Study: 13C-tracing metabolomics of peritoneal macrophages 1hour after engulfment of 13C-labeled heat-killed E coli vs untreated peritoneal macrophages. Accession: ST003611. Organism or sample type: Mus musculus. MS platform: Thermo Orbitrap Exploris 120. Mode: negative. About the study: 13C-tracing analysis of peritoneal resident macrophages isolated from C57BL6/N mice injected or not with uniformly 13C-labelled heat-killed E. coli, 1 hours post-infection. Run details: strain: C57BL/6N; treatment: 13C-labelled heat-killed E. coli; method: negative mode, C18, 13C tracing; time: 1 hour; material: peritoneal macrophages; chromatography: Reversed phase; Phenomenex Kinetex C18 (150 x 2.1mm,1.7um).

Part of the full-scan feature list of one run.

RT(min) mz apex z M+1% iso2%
0.66 446.964 3.3e5 - - -
0.66 157.012 3.2e5 - - -
0.66 467.011 2.3e5 - - -
0.66 542.929 2.3e5 - - -
0.66 185.118 2.1e5 - - -
0.66 120.067 1.9e5 - - -
0.66 101.934 1.8e5 - - -
0.66 514.934 1.7e5 - - -
0.66 219.015 1.5e5 - - -
0.66 276.992 1.2e5 - - -
0.66 292.011 1.2e5 - - -
0.66 155.002 1.2e5 - - -
0.66 342.998 1.1e5 - - -
0.66 83.014 1.0e5 - - -
0.66 303.005 9.6e5 - - -
0.66 396.972 8.1e5 - - -
0.66 518.967 5.3e5 - - -
0.66 686.870 3.4e5 - - -
0.66 550.948 2.1e5 - - -
0.66 569.934 2.0e5 - - -
0.66 548.978 1.9e5 - - -
0.66 582.922 1.9e5 - - -
0.66 642.981 1.9e5 - - -
0.66 792.834 1.8e5 - - -
0.66 608.900 1.7e5 - - -
0.66 596.937 1.7e5 - - -
0.66 500.919 1.7e5 - - -
0.66 572.975 1.6e5 - - -
0.66 537.017 1.6e5 - - -
0.66 536.919 1.6e5 - - -
0.66 597.917 1.6e5 - - -
0.66 476.957 1.5e5 - - -
0.66 202.120 1.4e5 - - -
0.66 528.967 1.2e5 - - -
0.66 572.890 1.2e5 - - -
0.66 115.921 9.7e4 - - -
0.66 253.078 9.2e4 - - -
0.67 614.986 9.9e5 - - -
0.67 248.997 8.0e5 - - -
0.67 385.008 7.5e5 - - -
0.67 622.916 7.4e5 1 18 -
0.67 638.947 7.1e5 1 18 -
0.67 209.004 7.0e5 - - -
0.67 436.964 6.5e5 - - -
0.67 227.101 4.6e5 - - -
0.67 662.908 4.6e5 1 34 -
0.67 646.877 4.4e5 - - -
0.67 551.032 4.2e5 - - -
0.67 720.951 3.7e5 - - -
0.67 329.988 3.6e5 - - -
0.67 502.936 3.5e5 - - -
0.67 786.922 3.3e5 - - -
0.67 490.973 3.2e5 - - -
0.67 728.881 3.0e5 - - -
0.67 460.926 3.0e5 - - -
0.67 495.006 3.0e5 - - -
0.67 654.921 2.6e5 - - -
0.67 618.951 2.3e5 - - -
0.67 630.932 2.2e5 - - -
0.67 678.882 2.1e5 - - -
0.67 762.961 2.0e5 - - -
0.67 288.989 1.9e5 - - -
0.67 589.930 1.9e5 - - -
0.67 524.967 1.9e5 - - -
0.67 850.876 1.7e5 - - -
0.67 834.844 1.7e5 - - -
0.67 802.954 1.7e5 - - -
0.67 672.971 1.6e5 - - -
0.67 683.914 1.6e5 - - -
0.67 565.969 1.5e5 - - -
0.67 615.909 1.5e5 - - -
0.67 690.903 1.4e5 - - -
0.67 464.959 1.4e5 - - -
0.67 613.891 1.3e5 - - -
0.67 648.893 1.3e5 - - -
0.67 594.903 1.3e5 - - -
0.67 739.000 1.3e5 - - -
0.67 358.995 1.2e5 - - -
0.67 509.944 1.2e5 - - -
0.67 138.988 1.2e5 - - -
0.67 600.913 1.1e5 - - -
0.67 509.022 1.1e6 1 15 -
0.67 373.011 9.7e5 1 11 -
0.67 314.969 9.4e5 - - -
0.67 478.975 8.0e5 - - -
0.67 413.003 6.7e5 - - -
0.67 560.978 6.5e5 - - -
0.67 354.961 6.1e5 - - -
0.67 272.958 6.0e5 - - -
0.67 704.919 5.1e5 - - -
0.67 656.997 4.5e5 1 21 -
0.67 213.086 4.4e5 - - -
0.67 455.014 4.2e5 - - -
0.67 614.929 3.8e5 - - -
0.67 604.867 3.7e5 - - -
0.67 591.025 3.6e5 - - -
0.67 584.939 3.4e5 - - -
0.67 600.971 3.2e5 - - -
0.67 577.950 2.8e5 - - -
0.67 696.989 2.8e5 - - -
0.67 487.931 2.5e5 - - -
0.67 524.996 2.4e5 - - -
0.67 507.927 2.4e5 - - -
0.67 548.929 2.3e5 - - -
0.67 221.002 2.3e5 - - -
0.67 826.915 2.2e5 - - -
0.67 666.943 2.1e5 - - -
0.67 185.091 2.1e5 - - -
0.67 494.949 2.1e5 - - -
0.67 624.932 2.0e5 - - -
0.67 570.941 1.9e5 - - -
0.67 610.935 1.9e5 - - -
0.67 412.946 1.9e5 - - -
0.67 802.896 1.8e5 - - -
0.67 534.941 1.7e5 - - -
0.67 627.889 1.7e5 - - -
0.67 394.954 1.6e5 - - -
0.67 382.956 1.5e5 - - -
0.67 601.882 1.4e5 - - -
0.67 651.937 1.4e5 - - -
0.67 633.035 1.4e5 - - -
0.67 151.118 1.3e5 - - -
0.67 706.935 1.3e5 - - -
0.67 521.925 1.3e5 - - -
0.67 908.918 1.2e5 - - -
0.67 466.975 1.2e5 - - -
0.67 858.805 1.2e5 - - -
0.67 892.886 1.2e5 - - -
0.67 552.893 1.2e5 - - -
0.67 136.099 1.1e5 - - -
0.67 260.994 1.1e5 - - -
0.67 632.862 1.1e5 - - -
0.67 185.043 1.0e5 - - -
0.67 227.202 9.4e4 - - -
0.67 640.906 9.2e4 - - -
0.68 442.993 6.5e5 - - -
0.68 508.965 6.2e5 - - -
0.68 680.958 5.6e5 - - -
0.68 278.986 5.0e5 - - -
0.68 528.932 4.0e5 - - -
0.68 744.912 3.5e5 - - -
0.68 768.873 2.6e5 - - -
0.68 720.893 2.0e5 - - -
0.68 548.900 2.0e5 - - -
0.68 515.914 2.0e5 - - -
0.68 696.932 2.0e5 - - -
0.68 452.938 2.0e5 - - -
0.68 180.088 1.9e5 - - -
0.68 519.908 1.9e5 - - -
0.68 318.979 1.9e5 - - -
0.68 642.912 1.8e5 - - -
0.68 589.901 1.7e5 - - -
0.68 536.948 1.7e5 - - -
0.68 868.925 1.7e5 - - -
0.68 478.906 1.6e5 - - -
0.68 576.952 1.6e5 - - -
0.68 553.901 1.6e5 - - -
0.68 483.966 1.5e5 - - -
0.68 428.977 1.4e5 - - -
0.68 518.910 1.4e5 - - -
0.68 400.982 1.4e5 - - -
0.68 567.006 1.3e5 - - -
0.68 388.985 9.5e4 - - -
0.68 556.944 9.7e5 1 31 -
0.68 426.961 8.5e5 - - -
0.68 360.990 8.4e5 - - -
0.68 384.951 7.2e5 - - -
0.68 548.957 6.1e5 - - -
0.68 320.997 5.6e5 - - -
0.68 590.968 5.3e5 - - -
0.68 94.981 4.7e5 - - -
0.68 403.000 4.4e5 - - -
0.68 131.083 3.3e5 - - -
0.68 630.960 3.0e5 - - -
0.68 810.883 2.7e5 - - -
0.68 710.831 2.5e5 - - -
0.68 760.885 2.2e5 - - -
0.68 744.854 2.1e5 - - -
0.68 601.911 2.1e5 - - -
0.68 630.903 2.0e5 - - -
0.68 560.909 2.0e5 - - -
0.68 609.897 2.0e5 - - -
0.68 826.857 1.9e5 - - -
0.68 524.939 1.8e5 - - -
0.68 606.942 1.8e5 - - -
0.68 495.946 1.8e5 - - -
0.68 142.975 1.8e5 - - -
0.68 702.844 1.7e5 - - -
0.68 466.926 1.6e5 - - -
0.68 816.795 1.5e5 - - -
0.68 346.974 1.4e5 - - -
0.68 593.895 1.3e5 - - -
0.68 238.994 1.3e5 - - -
0.68 615.990 1.3e5 - - -
0.68 560.881 1.2e5 - - -
0.68 482.928 1.2e5 - - -
0.68 565.880 1.2e5 - - -
0.68 248.985 1.2e5 - - -
0.68 544.935 1.0e5 - - -
0.68 670.896 9.7e4 - - -
